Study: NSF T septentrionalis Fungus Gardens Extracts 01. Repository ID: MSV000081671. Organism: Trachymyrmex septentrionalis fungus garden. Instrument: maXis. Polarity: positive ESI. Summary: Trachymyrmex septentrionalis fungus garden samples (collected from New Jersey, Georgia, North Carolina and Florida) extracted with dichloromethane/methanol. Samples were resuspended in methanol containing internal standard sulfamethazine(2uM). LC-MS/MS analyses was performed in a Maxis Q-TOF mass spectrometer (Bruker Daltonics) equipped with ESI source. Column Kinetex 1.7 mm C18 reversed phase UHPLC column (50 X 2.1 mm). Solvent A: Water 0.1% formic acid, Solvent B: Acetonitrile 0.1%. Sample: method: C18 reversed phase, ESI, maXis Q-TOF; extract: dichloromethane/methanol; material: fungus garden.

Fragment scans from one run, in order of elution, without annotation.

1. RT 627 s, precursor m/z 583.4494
m/z | int
----- | -----
179.1481 | 9
183.1173 | 12
191.0108 | 100
247.0745 | 42
247.2403 | 10
265.0840 | 12
299.2625 | 10
310.3172 | 15
328.0798 | 13
333.2917 | 10
362.3411 | 12
397.3476 | 11
550.4547 | 10
565.4482 | 10

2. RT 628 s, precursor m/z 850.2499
m/z | int
----- | -----
223.0633 | 9
281.0501 | 12
285.0097 | 16
299.0625 | 36
341.0172 | 14
355.0698 | 100
356.0708 | 26
357.0704 | 14
359.0298 | 29
360.0347 | 9
371.1024 | 13
373.0819 | 11
429.0891 | 22
430.0903 | 8

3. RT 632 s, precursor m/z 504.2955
m/z | int
----- | -----
167.9945 | 100
169.0004 | 19
177.1474 | 19
179.1434 | 15
245.2246 | 58
246.2327 | 21
263.2379 | 24
267.0586 | 17
284.2952 | 17
369.3485 | 15
414.3633 | 37
415.3909 | 26
501.4331 | 47
502.4454 | 19

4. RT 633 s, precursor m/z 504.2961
m/z | int
----- | -----
167.9957 | 100
168.9938 | 20
169.9903 | 10
207.1672 | 7
239.1366 | 8
245.2302 | 14
263.2391 | 10
284.2987 | 9
285.2963 | 8
414.3743 | 14
484.4074 | 9
501.4214 | 12
502.2564 | 9
502.4550 | 11

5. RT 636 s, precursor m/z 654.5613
m/z | int
----- | -----
190.1245 | 17
234.1119 | 26
262.1106 | 56
264.1223 | 100
265.1242 | 18
279.2323 | 17
280.1195 | 19
282.1365 | 48
337.2718 | 54
339.2884 | 81
340.2884 | 29
544.3561 | 18
601.5172 | 65
602.5209 | 33

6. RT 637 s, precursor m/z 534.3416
m/z | int
----- | -----
239.0926 | 26
271.2749 | 10
281.0487 | 10
293.1914 | 10
299.0630 | 82
300.0685 | 10
344.9747 | 10
364.3638 | 14
417.0324 | 12
516.3328 | 100
517.3359 | 28
518.3431 | 19
531.4833 | 14
532.3230 | 17

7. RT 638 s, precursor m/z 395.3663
m/z | int
----- | -----
199.1460 | 54
212.1992 | 66
213.0428 | 42
231.2118 | 42
268.2578 | 41
302.0644 | 38
312.3282 | 100
326.3368 | 67
348.1372 | 38
361.3188 | 46
362.3419 | 37
376.3567 | 59
379.3140 | 39
393.2059 | 59

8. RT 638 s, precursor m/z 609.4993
m/z | int
----- | -----
199.1127 | 20
243.2043 | 20
251.2357 | 31
279.2346 | 18
310.3122 | 100
326.3090 | 24
439.2054 | 68
440.2076 | 29
495.2670 | 86
496.2672 | 32
497.2794 | 24
552.5254 | 22
553.5218 | 19
591.4932 | 19

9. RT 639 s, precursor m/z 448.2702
m/z | int
----- | -----
167.9944 | 100
213.1695 | 10
219.2143 | 10
266.0752 | 10
350.3089 | 9
356.9807 | 9
393.3620 | 13
397.3856 | 9
399.4028 | 17
409.2499 | 13
445.4397 | 18
446.2770 | 10
446.4605 | 15
448.2713 | 48

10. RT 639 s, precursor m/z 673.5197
m/z | int
----- | -----
177.0897 | 100
193.1195 | 37
209.1524 | 7
249.1518 | 7
265.1777 | 52
266.1808 | 12
337.2341 | 89
338.2381 | 30
353.2685 | 15
425.3203 | 21
426.3192 | 7
497.3780 | 22
671.5211 | 7
671.5737 | 7

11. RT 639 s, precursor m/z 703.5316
m/z | int
----- | -----
177.0889 | 74
265.1761 | 100
275.2709 | 17
282.2782 | 21
315.1481 | 17
337.2340 | 60
411.3649 | 19
425.3281 | 34
497.3843 | 18
563.5103 | 17
700.4011 | 20
701.3763 | 24
701.5339 | 17
703.5380 | 17

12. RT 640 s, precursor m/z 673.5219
m/z | int
----- | -----
177.0892 | 84
178.0919 | 10
193.1194 | 64
194.1178 | 9
209.1533 | 6
265.1762 | 61
266.1803 | 8
337.2358 | 100
338.2360 | 16
353.2606 | 9
398.1694 | 6
425.3148 | 19
497.3773 | 14
498.3778 | 9

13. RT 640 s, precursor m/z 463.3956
m/z | int
----- | -----
189.1677 | 10
194.1548 | 7
195.0772 | 8
204.1466 | 8
219.2088 | 10
229.1574 | 8
240.2308 | 9
339.2710 | 8
369.3535 | 10
412.3102 | 9
428.3530 | 16
429.3606 | 16
461.3755 | 35
463.3966 | 100

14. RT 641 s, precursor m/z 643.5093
m/z | int
----- | -----
177.0888 | 86
178.0928 | 8
193.1207 | 76
194.1178 | 7
265.1774 | 14
337.2362 | 100
338.2370 | 16
339.2409 | 6
353.2633 | 10
365.1895 | 7
366.2037 | 7
497.3787 | 48
498.3765 | 8
641.4596 | 6

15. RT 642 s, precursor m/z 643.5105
m/z | int
----- | -----
177.0879 | 77
178.0856 | 11
193.1195 | 100
194.1199 | 9
209.1552 | 5
265.1786 | 19
337.2332 | 87
338.2400 | 15
353.2669 | 15
355.2442 | 11
422.2867 | 5
497.3810 | 41
498.3792 | 14
641.4456 | 4

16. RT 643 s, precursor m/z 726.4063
m/z | int
----- | -----
201.1275 | 6
270.1002 | 3
319.2271 | 4
340.2079 | 4
377.3564 | 4
397.2743 | 4
468.3113 | 4
552.1497 | 4
559.5044 | 3
698.5838 | 4
724.3895 | 78
724.5255 | 3
724.5861 | 5
726.4039 | 100

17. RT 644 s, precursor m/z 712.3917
m/z | int
----- | -----
259.2161 | 3
390.3764 | 3
438.3427 | 4
599.5168 | 3
655.3816 | 4
710.3771 | 95
712.3926 | 100

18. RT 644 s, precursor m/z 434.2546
m/z | int
----- | -----
167.9957 | 25
177.1629 | 5
191.1777 | 6
203.1760 | 6
210.1248 | 6
212.2011 | 5
261.2562 | 6
288.2740 | 6
336.2794 | 5
352.3601 | 6
393.2575 | 7
404.3699 | 7
415.4155 | 6
434.2584 | 100

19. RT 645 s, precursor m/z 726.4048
m/z | int
----- | -----
205.1537 | 5
217.1965 | 5
257.1565 | 6
356.3089 | 5
367.2800 | 4
379.3271 | 5
383.1340 | 5
537.3152 | 4
561.2867 | 7
641.4617 | 4
707.5327 | 4
724.3918 | 83
724.5173 | 5
726.4023 | 100

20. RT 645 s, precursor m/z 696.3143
m/z | int
----- | -----
181.1586 | 13
213.0433 | 15
215.1484 | 12
219.1606 | 17
221.2280 | 11
227.0898 | 14
282.2746 | 13
362.3386 | 100
363.3448 | 24
392.3174 | 12
439.2553 | 12
474.3098 | 19
527.4400 | 12
529.3300 | 34

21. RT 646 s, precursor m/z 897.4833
m/z | int
----- | -----
219.1733 | 11
415.1718 | 21
471.2358 | 12
563.2258 | 100
564.2244 | 26
619.2842 | 49
620.3041 | 18
675.3456 | 22
676.3357 | 8
711.2936 | 15
712.2651 | 9
731.4096 | 9
767.3476 | 15
768.3667 | 8

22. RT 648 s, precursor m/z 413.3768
m/z | int
----- | -----
187.1470 | 38
191.1465 | 18
213.1643 | 37
215.1717 | 15
217.1620 | 26
227.1816 | 28
229.1941 | 26
231.1723 | 26
241.2090 | 13
247.2049 | 15
255.2100 | 30
301.2615 | 21
395.3677 | 56
413.3820 | 100

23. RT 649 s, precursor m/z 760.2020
m/z | int
----- | -----
184.0703 | 24
223.0659 | 23
225.0442 | 29
225.0672 | 19
281.0526 | 37
282.0540 | 19
299.0618 | 100
355.0685 | 93
357.0693 | 33
360.0285 | 27
396.4218 | 25
429.0949 | 26
757.5621 | 20
758.5823 | 28

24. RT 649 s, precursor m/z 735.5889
m/z | int
----- | -----
184.0784 | 15
205.1578 | 14
250.1120 | 16
263.1864 | 15
291.0984 | 17
296.2180 | 15
343.2402 | 15
381.2781 | 27
391.2568 | 100
392.2647 | 39
396.4189 | 18
410.2711 | 14
521.3884 | 28
732.3982 | 17

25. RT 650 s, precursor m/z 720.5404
m/z | int
----- | -----
217.0994 | 14
227.1509 | 13
280.1591 | 18
393.2847 | 15
411.3582 | 12
452.2952 | 15
464.3567 | 12
548.3879 | 23
564.4221 | 27
566.4365 | 24
608.4136 | 89
609.4612 | 12
668.5513 | 14
720.5474 | 100

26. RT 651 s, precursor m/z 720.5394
m/z | int
----- | -----
247.2117 | 10
260.2559 | 10
275.1968 | 9
278.1361 | 31
284.2777 | 11
306.1491 | 10
452.3099 | 23
453.3160 | 11
496.2998 | 12
548.3864 | 12
564.4269 | 24
608.4188 | 40
609.4211 | 32
720.5413 | 100

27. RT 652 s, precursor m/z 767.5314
m/z | int
----- | -----
193.1069 | 18
237.1325 | 13
249.1176 | 25
257.2386 | 15
265.0789 | 17
283.0822 | 19
300.1591 | 16
327.1447 | 17
391.1725 | 19
511.2953 | 35
564.3521 | 16
764.6568 | 17
765.5505 | 18
767.5392 | 100

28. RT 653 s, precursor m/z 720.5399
m/z | int
----- | -----
261.2520 | 6
269.2496 | 8
278.1421 | 23
390.2655 | 7
392.2738 | 7
411.3828 | 10
496.2885 | 30
548.3897 | 19
608.4131 | 40
609.4221 | 43
686.4821 | 6
693.4544 | 6
717.5323 | 13
720.5366 | 100

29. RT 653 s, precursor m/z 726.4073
m/z | int
----- | -----
189.2390 | 8
235.2120 | 8
245.1228 | 8
259.2056 | 6
337.1724 | 8
411.3529 | 6
431.1407 | 9
499.3174 | 6
635.5030 | 6
669.3993 | 16
673.6233 | 8
698.4244 | 7
724.3883 | 81
726.4032 | 100

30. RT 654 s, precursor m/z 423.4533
m/z | int
----- | -----
269.0925 | 3
284.2957 | 10
338.3557 | 3
340.3585 | 100
341.3595 | 34
342.3635 | 3
345.3532 | 3

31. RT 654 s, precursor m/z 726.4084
m/z | int
----- | -----
211.2010 | 5
267.2166 | 6
296.1695 | 7
298.2623 | 6
314.2822 | 6
335.1065 | 6
411.3674 | 8
472.3577 | 5
544.4451 | 6
669.3995 | 6
723.5439 | 9
723.5905 | 6
724.3929 | 68
726.4095 | 100

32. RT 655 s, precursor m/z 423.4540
m/z | int
----- | -----
227.1776 | 4
229.2369 | 3
242.2458 | 4
256.2586 | 4
340.3577 | 100
341.3625 | 37
342.3592 | 7
346.1302 | 3
381.3871 | 3
392.3409 | 4
403.4236 | 4
421.4341 | 4

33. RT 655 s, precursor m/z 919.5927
m/z | int
----- | -----
551.2645 | 19
552.2775 | 15
553.2760 | 8
581.2744 | 18
593.2750 | 6
626.2756 | 6
639.2759 | 17
640.2855 | 20
641.2928 | 38
642.2966 | 13
643.2911 | 8
789.9973 | 8
830.5505 | 9
919.5876 | 100

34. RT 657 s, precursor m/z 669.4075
m/z | int
----- | -----
221.0428 | 28
239.0557 | 42
338.3398 | 20
353.1003 | 28
431.1406 | 23
453.2221 | 20
479.2361 | 22
480.4109 | 22
498.4122 | 31
543.2729 | 20
565.3354 | 30
591.3593 | 45
650.5740 | 100
669.4005 | 67

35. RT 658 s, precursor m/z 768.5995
m/z | int
----- | -----
250.1427 | 28
278.1414 | 57
294.1317 | 33
304.1162 | 49
322.1321 | 69
334.2032 | 26
350.1924 | 26
368.2028 | 29
424.2642 | 60
425.2657 | 24
426.2802 | 27
442.2765 | 26
480.3345 | 100
554.4079 | 27

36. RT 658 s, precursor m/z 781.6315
m/z | int
----- | -----
184.0795 | 19
198.1482 | 22
243.2088 | 18
244.1342 | 25
246.1496 | 52
274.1484 | 27
290.1409 | 100
292.1554 | 18
316.1229 | 51
318.1336 | 18
336.1460 | 81
467.3671 | 20
761.6145 | 21
779.5787 | 26

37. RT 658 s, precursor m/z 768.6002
m/z | int
----- | -----
175.1130 | 20
250.1536 | 17
276.1270 | 16
278.1380 | 100
279.1427 | 19
283.2649 | 16
294.1324 | 24
322.1306 | 53
350.1962 | 51
368.2057 | 46
391.2820 | 30
424.2719 | 51
442.2747 | 22
554.4167 | 17

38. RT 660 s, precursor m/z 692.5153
m/z | int
----- | -----
187.1401 | 5
233.1126 | 8
311.2739 | 6
362.2319 | 6
393.2617 | 5
406.2983 | 6
577.3672 | 14
578.3757 | 6
579.3866 | 37
580.3864 | 9
689.4976 | 41
690.4957 | 39
690.5709 | 16
692.5123 | 100

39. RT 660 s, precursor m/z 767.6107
m/z | int
----- | -----
178.1221 | 25
193.1229 | 24
250.1084 | 38
261.2240 | 30
278.1399 | 100
290.1346 | 30
294.1280 | 39
304.1108 | 32
322.1268 | 58
452.3300 | 24
489.2743 | 24
491.3684 | 23
708.3193 | 23
765.5887 | 46

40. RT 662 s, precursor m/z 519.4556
m/z | int
----- | -----
203.1800 | 45
238.1267 | 70
245.0466 | 56
251.0418 | 55
261.1470 | 47
278.1580 | 63
280.1637 | 56
284.2876 | 44
333.3227 | 51
350.3332 | 65
460.3666 | 70
503.4240 | 49
517.4432 | 100
517.6213 | 50

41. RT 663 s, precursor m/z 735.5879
m/z | int
----- | -----
233.1297 | 13
279.1375 | 16
297.1440 | 17
381.2875 | 12
391.2627 | 100
392.2574 | 23
409.2706 | 23
409.3530 | 12
493.3948 | 15
521.3942 | 89
522.3959 | 27
539.4014 | 15
623.4684 | 14
735.5941 | 38

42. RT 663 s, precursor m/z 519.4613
m/z | int
----- | -----
211.1693 | 57
219.2149 | 62
287.2348 | 54
290.0898 | 100
350.3807 | 53
352.2941 | 42
393.3796 | 28
399.1523 | 38
433.2626 | 48
460.4006 | 29
477.4193 | 44
480.4093 | 54
516.4026 | 45
517.4752 | 65

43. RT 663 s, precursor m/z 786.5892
m/z | int
----- | -----
204.1298 | 6
227.1941 | 7
261.2104 | 13
281.1027 | 9
283.2581 | 9
336.1585 | 7
489.3399 | 8
490.3491 | 10
493.3775 | 7
505.3867 | 8
674.4627 | 9
783.5635 | 16
784.5689 | 50
786.5825 | 100

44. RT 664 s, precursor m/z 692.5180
m/z | int
----- | -----
239.1303 | 6
245.2253 | 7
453.3590 | 7
465.2462 | 7
575.5087 | 6
577.3569 | 18
579.3868 | 9
658.5613 | 8
659.4670 | 7
675.5137 | 7
676.5960 | 6
689.4915 | 100
690.4904 | 37
692.5192 | 57

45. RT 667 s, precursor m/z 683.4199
m/z | int
----- | -----
239.0576 | 35
261.2185 | 24
311.1622 | 19
386.3375 | 21
431.1430 | 28
432.1423 | 20
454.2150 | 17
479.2415 | 22
557.2789 | 20
558.2817 | 25
579.3556 | 32
605.3665 | 33
606.3749 | 32
683.4201 | 100

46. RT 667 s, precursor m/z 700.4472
m/z | int
----- | -----
191.1486 | 24
199.1442 | 12
215.0695 | 15
411.3661 | 14
431.1472 | 19
480.2508 | 14
557.2766 | 35
579.3485 | 28
581.3621 | 12
605.3658 | 13
606.3858 | 15
683.4185 | 100
684.4344 | 35
697.6456 | 13

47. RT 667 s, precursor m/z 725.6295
m/z | int
----- | -----
219.2052 | 81
237.2238 | 67
254.0463 | 67
255.2370 | 73
284.1632 | 71
310.3032 | 68
417.3764 | 69
430.3841 | 66
435.3782 | 99
463.4021 | 66
473.3730 | 68
579.3607 | 80
593.2581 | 68
723.5156 | 100

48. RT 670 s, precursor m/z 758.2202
m/z | int
----- | -----
184.0744 | 36
239.0927 | 45
281.0504 | 64
299.0618 | 100
300.0601 | 73
341.0177 | 40
345.9833 | 21
355.0737 | 31
356.0750 | 23
359.0284 | 87
360.0277 | 49
415.0361 | 89
417.0765 | 24
430.0973 | 29

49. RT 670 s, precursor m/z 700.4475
m/z | int
----- | -----
279.1993 | 14
431.1383 | 11
439.1953 | 8
453.2176 | 33
479.2350 | 16
557.2783 | 41
558.2852 | 34
579.3565 | 31
580.3629 | 18
605.3715 | 11
606.3780 | 13
683.4241 | 100
684.4247 | 57
685.4185 | 11

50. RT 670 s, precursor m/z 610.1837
m/z | int
----- | -----
221.0844 | 16
239.0949 | 54
240.0945 | 10
266.9987 | 18
281.0534 | 16
285.0093 | 46
299.0621 | 46
300.0624 | 14
355.0714 | 100
356.0684 | 27
357.0714 | 11
400.9854 | 18
418.9949 | 15
419.9968 | 11

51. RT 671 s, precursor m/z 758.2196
m/z | int
----- | -----
225.0436 | 18
239.0959 | 38
281.0503 | 28
299.0618 | 100
300.0594 | 19
301.0635 | 17
341.0160 | 22
355.0746 | 36
359.0261 | 68
360.0285 | 31
415.0360 | 40
417.0345 | 17
429.0851 | 35
430.0856 | 17

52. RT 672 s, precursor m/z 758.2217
m/z | int
----- | -----
221.0867 | 24
225.0428 | 26
239.0947 | 48
281.0536 | 48
299.0623 | 94
300.0638 | 33
341.0168 | 22
344.9757 | 19
355.0694 | 55
359.0293 | 100
360.0300 | 20
415.0359 | 77
416.0374 | 27
429.0900 | 33

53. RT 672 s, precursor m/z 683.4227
m/z | int
----- | -----
327.0805 | 23
353.0963 | 29
384.3275 | 25
431.1438 | 29
453.2185 | 100
454.2300 | 27
479.2382 | 59
480.2347 | 25
557.2784 | 76
558.2770 | 26
579.3625 | 85
580.3635 | 42
605.3807 | 48
683.4255 | 70

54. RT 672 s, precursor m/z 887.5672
m/z | int
----- | -----
194.1134 | 9
276.0587 | 9
432.2898 | 10
533.2538 | 36
534.2692 | 11
592.2699 | 38
593.2772 | 100
594.2799 | 28
611.4318 | 8
869.5671 | 24
870.5487 | 16
885.6573 | 10
885.7327 | 13
887.5610 | 92

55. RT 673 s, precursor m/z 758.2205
m/z | int
----- | -----
225.0470 | 22
239.0956 | 29
281.0520 | 28
299.0622 | 100
300.0636 | 26
301.0609 | 32
341.0177 | 31
355.0693 | 28
357.0648 | 16
359.0286 | 64
360.0310 | 24
415.0350 | 48
416.0400 | 20
429.0865 | 24

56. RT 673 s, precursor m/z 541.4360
m/z | int
----- | -----
205.1193 | 6
258.1836 | 10
261.1251 | 7
279.1382 | 20
297.0038 | 9
310.3138 | 8
348.3035 | 13
401.2780 | 67
402.2803 | 13
405.3605 | 7
505.5139 | 9
538.4406 | 6
539.4279 | 11
541.4399 | 100

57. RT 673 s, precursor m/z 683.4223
m/z | int
----- | -----
327.0735 | 24
353.0975 | 49
384.3348 | 22
453.2214 | 100
479.2346 | 73
480.2270 | 20
480.2664 | 20
481.2279 | 21
557.2756 | 38
579.3575 | 51
580.3666 | 50
605.3770 | 48
606.3715 | 32
683.4188 | 36

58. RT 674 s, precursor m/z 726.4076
m/z | int
----- | -----
206.1488 | 12
258.1249 | 11
259.2407 | 10
278.0828 | 11
344.1577 | 10
415.4324 | 11
433.3167 | 16
599.5041 | 11
705.5084 | 10
706.5139 | 11
724.3906 | 85
724.5245 | 12
724.5634 | 14
726.4023 | 100

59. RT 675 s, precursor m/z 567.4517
m/z | int
----- | -----
175.0181 | 36
176.0193 | 9
226.0389 | 12
231.0768 | 100
243.1655 | 13
250.0929 | 13
283.2794 | 12
285.1192 | 15
286.1856 | 12
310.3047 | 9
413.2101 | 11
422.3027 | 12
427.3418 | 16
537.4778 | 11

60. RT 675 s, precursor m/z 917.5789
m/z | int
----- | -----
185.0074 | 28
281.0567 | 24
307.2721 | 32
317.2066 | 28
566.2812 | 26
579.2678 | 56
580.2653 | 44
607.2474 | 45
621.2313 | 26
639.2766 | 97
640.2891 | 95
675.2951 | 27
858.5598 | 28
917.5851 | 100
